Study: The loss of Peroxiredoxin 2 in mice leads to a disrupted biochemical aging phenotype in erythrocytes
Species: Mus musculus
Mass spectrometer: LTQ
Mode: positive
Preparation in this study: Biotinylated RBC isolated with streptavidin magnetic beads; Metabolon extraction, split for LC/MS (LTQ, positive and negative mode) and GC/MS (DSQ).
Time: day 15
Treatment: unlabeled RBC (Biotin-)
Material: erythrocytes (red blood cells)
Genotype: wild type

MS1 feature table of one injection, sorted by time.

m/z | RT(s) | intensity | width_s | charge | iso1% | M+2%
228.1 | 86 | 1.2e4 | 7 | - | - | -
99.3 | 86 | 9.0e3 | 4 | - | - | -
152.1 | 87 | 5.2e4 | 9 | - | - | -
127.1 | 87 | 4.1e4 | 4 | - | - | -
115.2 | 87 | 3.6e4 | 4 | - | - | -
205.1 | 87 | 2.8e4 | 8 | - | - | -
394.5 | 87 | 2.1e4 | 3 | - | - | -
268.1 | 87 | 1.2e4 | 2 | - | - | -
365.1 | 87 | 1.0e4 | 4 | - | - | -
411.5 | 87 | 9.0e3 | 6 | - | - | -
304.0 | 87 | 6.5e3 | 7 | - | - | -
121.1 | 87 | 4.5e4 | 8 | - | - | -
278.3 | 87 | 1.5e4 | 17 | - | - | -
134.1 | 87 | 1.3e4 | 8 | - | - | -
411.1 | 87 | 1.1e4 | 6 | - | - | -
409.0 | 88 | 9.9e3 | 2 | - | - | -
256.2 | 88 | 8.6e3 | 4 | - | - | -
177.1 | 89 | 5.4e4 | 2 | - | - | -
168.1 | 89 | 4.7e4 | 9 | - | - | -
113.2 | 89 | 3.1e4 | 2 | - | - | -
141.2 | 89 | 2.4e4 | 4 | - | - | -
178.1 | 89 | 2.3e4 | 9 | - | - | -
112.2 | 89 | 2.1e4 | 2 | - | - | -
140.1 | 89 | 1.8e4 | 4 | - | - | -
125.1 | 89 | 1.7e4 | 8 | - | - | -
122.2 | 89 | 1.5e4 | 4 | - | - | -
215.1 | 89 | 1.5e4 | 9 | - | - | -
191.1 | 89 | 1.4e4 | 8 | - | - | -
329.3 | 89 | 1.1e4 | 7 | - | - | -
529.0 | 90 | 6.1e4 | 2 | 1 | 33 | -
283.1 | 90 | 1.9e4 | 3 | - | - | -
322.1 | 90 | 1.2e4 | 2 | - | - | -
297.0 | 90 | 1.1e4 | 2 | - | - | -
364.1 | 90 | 8.0e3 | 3 | - | - | -
259.2 | 90 | 7.8e3 | 8 | - | - | -
157.1 | 90 | 3.5e4 | 6 | - | - | -
353.2 | 90 | 2.0e4 | 2 | - | - | -
301.9 | 90 | 1.3e4 | 2 | - | - | -
614.2 | 90 | 1.2e4 | 3 | - | - | -
413.0 | 90 | 1.1e4 | 2 | - | - | -
609.9 | 90 | 1.0e4 | 3 | 1 | 24 | -
538.0 | 90 | 1.0e4 | 4 | - | - | -
534.7 | 90 | 8.8e3 | 3 | - | - | -
431.0 | 90 | 7.8e3 | 4 | - | - | -
304.9 | 90 | 7.8e3 | 3 | - | - | -
397.9 | 90 | 6.8e3 | 3 | - | - | -
194.1 | 91 | 2.2e4 | 30 | - | - | -
267.1 | 91 | 1.9e4 | 2 | - | - | -
367.1 | 91 | 7.3e3 | 3 | - | - | -
701.1 | 91 | 7.1e3 | 3 | - | - | -
537.1 | 91 | 6.9e3 | 5 | - | - | -
385.9 | 91 | 6.8e3 | 3 | - | - | -
320.1 | 91 | 6.6e3 | 3 | - | - | -
266.0 | 91 | 3.6e4 | 2 | - | - | -
285.1 | 91 | 1.7e4 | 2 | - | - | -
524.9 | 91 | 8.7e3 | 3 | - | - | -
351.1 | 91 | 8.0e3 | 3 | - | - | -
561.1 | 91 | 7.1e3 | 3 | - | - | -
333.0 | 91 | 6.4e3 | 3 | - | - | -
336.1 | 92 | 2.4e4 | 2 | - | - | -
380.2 | 92 | 9.0e3 | 3 | - | - | -
329.1 | 95 | 8.9e3 | 7 | - | - | -
128.2 | 95 | 4.1e4 | 3 | - | - | -
115.2 | 95 | 3.5e4 | 5 | - | - | -
159.1 | 95 | 2.8e4 | 16 | - | - | -
144.1 | 95 | 2.8e4 | 4 | - | - | -
116.1 | 95 | 2.6e4 | 5 | - | - | -
113.2 | 95 | 2.4e4 | 3 | - | - | -
101.2 | 95 | 2.2e4 | 11 | - | - | -
122.2 | 95 | 2.2e4 | 4 | - | - | -
142.2 | 95 | 1.8e4 | 3 | - | - | -
208.1 | 95 | 1.3e4 | 20 | - | - | -
127.1 | 95 | 4.2e4 | 4 | - | - | -
163.1 | 95 | 2.9e4 | 21 | - | - | -
117.1 | 95 | 2.7e4 | 3 | - | - | -
118.1 | 95 | 2.5e4 | 18 | - | - | -
112.1 | 95 | 1.8e4 | 3 | - | - | -
111.1 | 95 | 1.5e4 | 3 | - | - | -
154.1 | 95 | 1.2e4 | 13 | - | - | -
145.1 | 96 | 5.3e4 | 3 | - | - | -
103.1 | 96 | 4.6e4 | 3 | - | - | -
130.1 | 96 | 4.1e4 | 3 | - | - | -
143.1 | 96 | 3.8e4 | 4 | - | - | -
104.2 | 96 | 3.3e4 | 3 | - | - | -
146.1 | 96 | 3.3e4 | 6 | - | - | -
162.1 | 96 | 2.8e4 | 8 | - | - | -
110.1 | 96 | 2.7e4 | 2 | - | - | -
205.1 | 96 | 2.6e4 | 19 | - | - | -
120.2 | 96 | 2.1e4 | 3 | - | - | -
161.1 | 96 | 2.1e4 | 12 | - | - | -
160.1 | 96 | 2.0e4 | 9 | - | - | -
141.2 | 96 | 1.6e4 | 19 | - | - | -
190.1 | 96 | 1.5e4 | 19 | - | - | -
106.2 | 96 | 1.4e4 | 3 | - | - | -
228.1 | 96 | 9.6e3 | 19 | - | - | -
237.1 | 96 | 9.4e3 | 13 | - | - | -
307.2 | 96 | 7.6e3 | 7 | - | - | -
295.2 | 96 | 7.5e3 | 2 | - | - | -
204.1 | 96 | 2.4e4 | 19 | - | - | -
184.1 | 96 | 1.9e4 | 19 | - | - | -
226.1 | 96 | 1.2e4 | 8 | - | - | -
290.1 | 96 | 7.1e3 | 2 | - | - | -
209.1 | 97 | 1.9e4 | 18 | - | - | -
221.1 | 98 | 9.0e3 | 16 | - | - | -
323.2 | 98 | 3.4e4 | 2 | - | - | -
645.1 | 98 | 2.8e4 | 2 | 1 | 36 | -
336.9 | 98 | 2.2e4 | 4 | 1 | 20 | -
336.8 | 99 | 2.7e4 | 4 | 1 | 16 | -
302.2 | 99 | 1.2e4 | 2 | - | - | -
491.1 | 99 | 6.4e3 | 1 | 1 | 30 | 17
187.0 | 99 | 6.0e4 | 2 | - | - | -
165.0 | 99 | 2.8e4 | 20 | - | - | -
352.1 | 99 | 1.4e4 | 2 | - | - | -
411.3 | 99 | 9.6e3 | 11 | - | - | -
259.9 | 99 | 7.4e3 | 18 | - | - | -
350.0 | 99 | 6.8e3 | 2 | - | - | -
329.9 | 100 | 1.6e4 | 39 | - | - | -
422.1 | 101 | 9.6e3 | 3 | - | - | -
191.1 | 102 | 5.8e4 | 2 | - | - | -
134.2 | 102 | 2.0e4 | 14 | - | - | -
351.1 | 103 | 1.2e4 | 6 | - | - | -
392.1 | 103 | 6.4e3 | 3 | - | - | -
240.1 | 103 | 2.4e4 | 2 | - | - | -
367.2 | 104 | 6.4e3 | 2 | - | - | -
491.1 | 105 | 2.1e4 | 2 | 1 | 19 | 13
411.0 | 107 | 9.3e3 | 9 | - | - | -
232.1 | 107 | 3.4e4 | 2 | - | - | -
410.5 | 107 | 6.4e3 | 5 | - | - | -
411.8 | 108 | 7.9e3 | 9 | 1 | 39 | 22
418.4 | 108 | 6.6e3 | 3 | - | - | -
419.1 | 108 | 8.8e3 | 7 | - | - | -
329.2 | 109 | 7.1e3 | 5 | - | - | -
250.1 | 109 | 7.2e3 | 9 | - | - | -
185.1 | 110 | 5.9e4 | 3 | - | - | -
302.2 | 111 | 3.2e4 | 1 | - | - | -
447.0 | 111 | 8.2e3 | 3 | - | - | -
234.0 | 111 | 4.7e4 | 24 | - | - | -
345.5 | 111 | 4.5e4 | 2 | - | - | -
368.1 | 111 | 2.6e4 | 2 | - | - | -
280.1 | 111 | 2.4e4 | 2 | - | - | -
305.0 | 111 | 1.8e4 | 2 | 1 | 24 | -
214.1 | 111 | 1.7e4 | 8 | - | - | -
308.0 | 111 | 1.7e4 | 2 | - | - | -
446.0 | 111 | 1.3e4 | 3 | - | - | -
418.7 | 111 | 1.3e4 | 2 | - | - | -
438.0 | 111 | 1.3e4 | 2 | - | - | -
451.9 | 111 | 1.1e4 | 2 | - | - | -
445.1 | 111 | 7.7e3 | 2 | - | - | -
531.2 | 111 | 7.4e3 | 2 | - | - | -
593.1 | 111 | 7.2e3 | 5 | - | - | -
352.2 | 111 | 7.0e3 | 3 | - | - | -
341.9 | 111 | 6.9e3 | 2 | - | - | -
567.9 | 111 | 3.0e4 | 2 | 1 | 40 | 7
243.2 | 111 | 1.6e4 | 2 | - | - | -
369.2 | 111 | 1.2e4 | 2 | - | - | -
319.0 | 111 | 1.0e4 | 4 | - | - | -
336.1 | 111 | 1.0e4 | 2 | - | - | -
380.2 | 111 | 8.5e3 | 2 | - | - | -
563.6 | 111 | 7.1e3 | 2 | - | - | -
273.1 | 111 | 7.1e3 | 28 | - | - | -
361.1 | 111 | 6.6e3 | 2 | - | - | -
171.1 | 112 | 3.9e4 | 41 | - | - | -
287.0 | 112 | 8.8e3 | 6 | - | - | -
282.1 | 112 | 6.7e3 | 3 | - | - | -
258.1 | 112 | 9.8e3 | 3 | - | - | -
475.2 | 113 | 7.2e3 | 2 | 1 | 38 | -
419.2 | 113 | 1.7e4 | 3 | 1 | 24 | -
225.1 | 113 | 1.4e4 | 6 | - | - | -
100.2 | 114 | 4.4e4 | 3 | - | - | -
101.2 | 114 | 1.0e4 | 43 | - | - | -
392.1 | 114 | 9.9e3 | 2 | 1 | 43 | -
380.1 | 114 | 8.2e3 | 2 | - | - | -
469.1 | 114 | 1.2e4 | 2 | 1 | 27 | 12
491.1 | 114 | 8.2e3 | 2 | - | - | -
383.5 | 115 | 7.2e3 | 4 | - | - | -
285.1 | 115 | 6.4e3 | 17 | - | - | -
410.3 | 116 | 6.6e3 | 4 | - | - | -
436.1 | 117 | 5.7e4 | 2 | 1 | 27 | 9
329.3 | 118 | 1.0e4 | 6 | - | - | -
245.1 | 118 | 2.9e4 | 2 | - | - | -
240.1 | 118 | 2.6e4 | 2 | - | - | -
209.1 | 119 | 3.9e4 | 2 | - | - | -
246.0 | 119 | 1.2e4 | 23 | - | - | -
531.1 | 119 | 8.5e3 | 1 | - | - | -
197.0 | 119 | 2.6e4 | 42 | - | - | -
121.1 | 120 | 4.0e4 | 20 | - | - | -
394.4 | 120 | 3.2e4 | 7 | - | - | -
422.0 | 120 | 7.5e3 | 3 | - | - | -
330.9 | 120 | 6.5e3 | 14 | - | - | -
316.2 | 121 | 2.8e4 | 2 | 1 | 24 | -
276.2 | 121 | 1.5e4 | 2 | 1 | 31 | -
526.9 | 121 | 1.0e4 | 3 | - | - | -
354.2 | 121 | 7.7e3 | 8 | - | - | -
256.1 | 122 | 1.9e4 | 4 | - | - | -
410.1 | 122 | 8.7e3 | 6 | - | - | -
242.1 | 122 | 3.2e4 | 2 | - | - | -
461.0 | 122 | 6.5e3 | 3 | 1 | 40 | -
445.1 | 123 | 1.9e4 | 2 | 1 | 37 | 11
411.0 | 123 | 1.2e4 | 12 | - | - | -
225.1 | 124 | 2.8e4 | 2 | - | - | -
